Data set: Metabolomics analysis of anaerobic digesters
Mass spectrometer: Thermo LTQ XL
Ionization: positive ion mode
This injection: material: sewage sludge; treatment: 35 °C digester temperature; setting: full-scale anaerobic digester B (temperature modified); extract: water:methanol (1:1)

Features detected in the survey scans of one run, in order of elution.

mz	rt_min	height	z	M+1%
64.015	0.03	2.9e5	-	-
60.044	0.10	3.4e5	-	-
74.096	0.11	6.6e4	-	-
164.110	0.19	1.6e5	-	-
74.096	0.21	8.4e4	-	-
171.149	0.22	1.1e5	-	-
60.044	0.24	3.5e5	-	-
112.896	0.24	1.2e4	-	-
325.073	0.24	9.5e3	-	-
64.015	0.25	3.3e5	-	-
123.091	0.27	9.9e3	-	-
59.060	0.29	2.1e5	-	-
124.087	0.29	9.8e3	-	-
89.079	0.29	9.2e3	-	-
153.957	0.29	8.3e3	-	-
133.027	0.30	4.3e4	-	-
248.021	0.30	2.2e4	-	-
144.982	0.32	1.0e5	-	-
268.098	0.32	1.4e4	-	-
149.004	0.32	1.0e4	-	-
146.980	0.35	4.1e4	-	-
440.903	0.37	1.4e4	-	-
520.860	0.37	9.5e3	-	-
279.956	0.38	1.2e4	-	-
336.310	0.38	1.1e4	-	-
281.863	0.38	8.4e3	-	-
64.015	0.40	3.4e5	-	-
344.225	0.40	1.7e5	1	14
358.241	0.40	2.7e4	-	-
262.929	0.40	2.2e4	-	-
330.209	0.41	3.6e5	1	10
268.103	0.41	1.2e5	1	7
316.194	0.41	7.6e4	1	13
424.363	0.44	1.4e4	-	-
88.075	0.46	3.5e5	-	-
64.015	0.46	3.0e5	-	-
260.933	0.46	2.4e5	-	-
180.976	0.46	2.7e4	-	-
149.022	0.46	1.3e4	-	-
60.044	0.48	3.3e5	-	-
